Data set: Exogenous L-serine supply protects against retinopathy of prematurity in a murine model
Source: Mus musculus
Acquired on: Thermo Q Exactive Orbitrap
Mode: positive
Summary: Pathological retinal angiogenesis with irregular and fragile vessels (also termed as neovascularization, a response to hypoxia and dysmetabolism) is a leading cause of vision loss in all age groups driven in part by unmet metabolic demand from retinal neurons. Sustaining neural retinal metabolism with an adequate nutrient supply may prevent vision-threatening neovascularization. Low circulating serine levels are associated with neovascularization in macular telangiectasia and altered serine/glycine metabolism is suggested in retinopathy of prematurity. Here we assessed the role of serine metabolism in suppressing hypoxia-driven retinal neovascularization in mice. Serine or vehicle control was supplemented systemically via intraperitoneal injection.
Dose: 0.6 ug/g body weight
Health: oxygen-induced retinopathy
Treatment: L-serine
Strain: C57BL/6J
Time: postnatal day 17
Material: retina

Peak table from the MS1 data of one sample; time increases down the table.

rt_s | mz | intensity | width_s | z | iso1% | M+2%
795 | 78.3568 | 4.0e4 | 14 | - | - | -
795 | 120.9660 | 3.9e4 | 35 | - | - | -
795 | 179.9814 | 3.4e4 | 23 | - | - | -
795 | 100.6456 | 3.1e4 | 12 | - | - | -
795 | 69.8944 | 3.0e4 | 16 | - | - | -
795 | 157.2596 | 2.9e4 | 14 | - | - | -
795 | 79.5328 | 2.2e4 | 11 | - | - | -
795 | 279.5740 | 2.2e4 | 19 | - | - | -
795 | 827.6992 | 2.1e4 | 6 | - | - | -
796 | 86.0464 | 2.2e5 | 9 | - | - | -
796 | 88.4591 | 4.5e4 | 14 | - | - | -
796 | 69.0239 | 3.7e4 | 12 | - | - | -
796 | 364.9929 | 3.7e4 | 16 | - | - | -
797 | 282.1172 | 5.0e4 | 10 | - | - | -
797 | 185.9894 | 4.3e4 | 15 | - | - | -
797 | 422.9770 | 3.8e4 | 13 | - | - | -
797 | 299.9688 | 3.3e4 | 23 | - | - | -
798 | 132.0495 | 6.0e4 | 12 | - | - | -
798 | 327.0073 | 4.7e4 | 30 | - | - | -
798 | 263.0863 | 3.8e4 | 10 | - | - | -
798 | 245.0758 | 2.8e4 | 8 | - | - | -
798 | 321.9509 | 2.8e4 | 13 | - | - | -
798 | 111.0746 | 2.7e4 | 18 | - | - | -
798 | 367.0474 | 2.4e4 | 9 | - | - | -
800 | 449.0756 | 6.9e4 | 10 | - | - | -
800 | 431.1010 | 6.3e4 | 10 | - | - | -
800 | 298.0515 | 3.3e4 | 8 | - | - | -
804 | 444.0303 | 7.1e4 | 9 | - | - | -
804 | 606.0821 | 7.0e4 | 9 | - | - | -
804 | 158.0918 | 3.8e4 | 11 | - | - | -
805 | 120.0654 | 1.3e5 | 15 | - | - | -
805 | 152.0561 | 5.6e4 | 14 | - | - | -
805 | 200.9970 | 2.2e4 | 12 | - | - | -
806 | 84.0448 | 1.5e5 | 11 | - | - | -
806 | 176.9609 | 6.6e4 | 14 | - | - | -
806 | 148.0598 | 5.5e4 | 15 | - | - | -
806 | 405.0077 | 4.2e4 | 8 | - | - | -
806 | 241.9845 | 3.5e4 | 23 | - | - | -
806 | 598.0663 | 2.5e4 | 7 | - | - | -
808 | 118.0862 | 1.8e5 | 12 | 1 | 5 | -
